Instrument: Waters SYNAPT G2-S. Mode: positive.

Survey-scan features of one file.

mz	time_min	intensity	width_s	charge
350.106	16.65	5.4e3	164	1
247.037	16.65	8.1e2	105	-
387.122	16.65	6.7e2	8	-
705.121	16.66	1.4e3	29	-
403.096	16.66	1.3e3	25	-
194.151	16.66	1.1e3	149	-
801.233	16.66	6.7e2	59	-
614.171	16.69	1.4e3	133	1
330.098	16.69	7.6e2	8	-
666.569	16.83	6.7e2	10	-
780.146	17.06	1.0e3	13	-
332.057	17.06	6.1e2	13	-
689.189	17.20	8.0e2	59	-
763.207	17.26	1.0e3	50	-
708.119	17.32	6.6e2	29	-
361.066	17.32	6.2e2	31	-
474.460	17.44	7.8e2	4	-
539.155	17.47	9.1e2	12	-
681.567	17.47	6.8e2	24	-
780.146	17.47	6.4e2	7	-
665.573	17.50	1.8e3	26	-
632.103	17.50	8.2e2	25	-
111.090	17.50	8.2e2	36	-
389.392	17.50	7.5e2	16	-
376.095	17.50	7.4e2	20	-
407.181	17.50	7.3e2	16	-
416.031	17.52	6.7e2	51	-
403.102	17.53	8.6e2	11	-
389.090	17.57	7.4e2	43	-
326.373	17.64	1.2e3	26	1
802.234	17.67	1.0e3	46	-
801.235	17.74	2.0e3	87	1
403.098	17.74	7.1e2	19	-
799.237	17.77	3.2e3	142	-
762.213	17.77	1.2e3	8	-
386.119	17.77	7.8e2	15	-
403.092	17.77	6.2e2	22	-
779.149	17.92	1.0e3	7	-
800.239	17.96	1.8e3	13	-
781.138	17.97	1.2e3	58	-
614.175	18.01	9.0e2	10	-
836.234	18.04	1.0e3	8	-
633.102	18.04	8.4e2	15	-
665.573	18.07	1.2e3	62	-
488.502	18.14	6.3e2	16	-
631.104	18.19	1.3e3	63	-
403.100	18.22	8.3e2	25	-
705.122	18.32	2.9e3	62	-
439.166	18.37	1.9e3	92	-
706.122	18.39	1.8e3	52	-
762.213	18.41	1.4e3	8	-
708.118	18.41	9.5e2	5	1
178.871	18.42	1.1e3	39	-
781.139	18.44	1.8e3	55	-
164.969	18.49	1.3e3	24	-
779.140	18.57	2.9e3	53	1
176.873	18.59	4.4e3	65	-
707.121	18.61	1.7e3	67	1
633.102	18.61	6.8e2	23	-
800.237	18.62	2.6e3	73	-
160.899	18.62	1.4e3	44	-
185.078	18.62	8.0e2	15	-
284.992	18.64	1.2e3	41	-
782.138	18.64	1.1e3	48	-
530.521	18.69	9.4e2	43	-
632.104	18.69	9.0e2	57	-
516.535	18.74	9.5e2	12	-
114.891	18.78	7.3e2	85	-
836.225	18.80	1.5e3	26	-
326.374	18.81	1.3e3	99	-
528.507	18.81	6.9e2	14	-
763.206	18.81	6.6e2	44	-
782.140	18.98	6.1e2	10	-
460.472	19.11	8.4e2	28	-
706.130	19.11	7.9e2	7	-
782.140	19.14	7.4e2	13	-
386.118	19.16	9.2e2	33	1
164.970	19.23	7.6e2	20	-
403.101	19.26	6.8e2	44	-
403.095	19.28	7.8e2	26	-
139.913	19.30	6.2e2	70	-
289.067	19.32	9.3e2	26	-
423.158	19.32	9.1e2	43	-
194.076	19.32	9.1e2	37	-
361.068	19.32	6.2e2	25	-
446.127	19.38	6.5e2	27	-
360.084	19.38	6.0e2	15	-
331.059	19.40	7.5e2	9	-
231.063	19.43	9.8e2	47	-
837.225	19.43	6.9e2	38	-
780.134	19.48	8.0e2	5	-
473.128	19.50	9.0e2	37	-
530.523	19.52	7.6e2	12	-
763.201	19.53	6.3e2	22	-
149.024	19.55	1.1e3	26	-
528.504	19.55	6.6e2	15	-
503.099	19.55	6.4e2	74	-
614.172	19.57	7.3e2	35	1
376.095	19.57	6.2e2	44	-
836.217	19.58	1.1e3	8	-
288.083	19.58	7.7e2	50	-
247.036	19.60	7.3e2	10	-
305.041	19.60	7.0e2	79	-
706.126	19.65	9.4e2	7	-
389.391	19.72	7.0e2	38	-
247.036	19.93	6.5e2	58	-
356.065	19.98	6.4e2	19	-
334.132	20.00	1.0e3	43	-
706.112	20.00	7.5e2	13	-
393.242	20.00	6.1e2	13	-
801.235	20.04	1.7e3	69	-
780.140	20.05	1.2e3	80	-
283.084	20.07	9.2e2	12	-
401.210	20.20	8.3e2	15	-
836.226	20.22	1.4e3	72	-
803.237	20.24	6.1e2	6	-
401.210	20.32	7.3e2	9	-
688.182	20.36	7.2e2	8	1
402.403	20.37	8.3e2	45	-
528.506	20.47	7.1e2	62	-
689.189	20.47	6.1e2	16	-
802.234	20.52	1.0e3	23	-
763.206	20.52	6.5e2	12	-
779.139	20.59	1.4e3	58	-
802.243	20.72	6.4e2	7	-
665.572	20.86	7.8e2	21	-
799.240	20.93	1.7e3	13	-
528.506	21.01	7.2e2	24	-
706.124	21.18	9.4e2	32	-
614.173	21.18	6.2e2	55	-
801.236	21.23	1.4e3	26	-
781.132	21.23	8.6e2	13	-
332.301	21.23	6.1e2	15	-
835.227	21.34	2.7e3	107	-
275.101	21.34	8.8e2	9	-
528.506	21.38	8.8e2	35	-
665.571	21.38	6.2e2	36	-
763.214	21.45	7.8e2	8	-
150.110	21.53	1.0e3	40	-
446.128	21.54	6.3e2	16	1
401.210	21.56	7.6e2	42	-
763.206	21.58	9.0e2	32	-
530.523	21.66	7.6e2	12	-
837.225	21.68	6.5e2	81	-
282.089	21.70	1.1e3	204	-
537.160	21.73	8.6e2	5	-
403.105	21.92	6.1e2	10	-
530.520	21.95	7.9e2	33	-
781.134	22.00	8.5e2	9	-
614.172	22.04	6.4e2	31	-
346.067	22.06	8.0e2	30	-
707.120	22.10	9.0e2	69	-
780.140	22.13	1.3e3	71	-
160.899	22.17	7.3e2	18	-
522.590	22.18	6.5e2	32	-
330.093	22.18	6.1e2	21	-
111.090	22.22	6.1e2	28	-
285.331	22.25	1.0e3	10	-
305.041	22.25	7.9e2	39	-
706.125	22.25	7.6e2	22	-
423.157	22.27	8.6e2	18	-
446.129	22.27	6.2e2	44	-
226.177	22.30	8.4e2	19	-
348.083	22.30	6.2e2	12	-
402.405	22.33	6.0e2	7	-
376.095	22.37	6.1e2	15	-
403.096	22.38	8.2e2	46	-
389.391	22.42	7.4e2	47	-
779.139	22.44	1.6e3	88	-
247.037	22.44	7.5e2	70	-
706.122	22.45	1.0e3	84	-
570.589	22.49	7.3e2	35	-
160.899	22.49	7.1e2	28	-
763.209	22.49	6.2e2	57	-
614.172	22.50	7.0e2	28	-
331.056	22.54	1.1e3	37	-
294.070	22.54	6.9e2	28	-
503.100	22.56	6.1e2	50	-
139.913	22.60	6.3e2	55	-
275.091	22.62	6.5e2	13	-
516.529	22.62	6.4e2	6	-
689.187	22.65	6.4e2	20	-
528.506	22.69	6.9e2	68	-
473.126	22.77	8.3e2	5	-
614.169	22.79	6.7e2	18	-
124.085	22.81	1.1e3	48	-
288.084	22.81	8.3e2	28	-
570.588	22.96	7.0e2	17	-
707.124	23.06	6.0e2	4	-
283.085	23.09	7.8e2	10	-
570.591	23.09	6.8e2	11	-
341.014	23.09	6.5e2	20	-
403.097	23.14	6.4e2	13	-
763.208	23.28	6.8e2	9	-
688.197	23.38	1.2e3	7	-
538.159	23.38	7.3e2	6	-
423.194	23.41	1.5e3	8	-
154.084	23.46	6.8e2	10	-
801.235	23.48	1.7e3	45	-
341.012	23.49	8.0e2	35	-
287.089	23.51	8.2e2	9	-
217.101	23.51	6.4e2	9	-
402.403	23.55	8.0e2	28	-
802.236	23.58	1.0e3	20	-
706.117	23.58	7.6e2	8	-
403.097	23.69	7.1e2	25	-
160.899	23.76	8.1e2	44	-
779.139	23.83	1.7e3	106	1
341.013	24.03	8.4e2	47	-
516.533	24.05	8.7e2	32	-
148.995	24.07	6.4e2	19	-
705.122	24.13	1.3e3	25	-
781.148	24.13	6.6e2	11	-
530.521	24.44	7.9e2	18	-
528.505	24.45	7.7e2	20	1
402.402	24.55	6.6e2	7	-
780.141	24.62	1.1e3	47	1
779.139	24.69	1.3e3	16	-
537.154	24.71	9.0e2	8	-
837.233	24.72	6.6e2	9	-
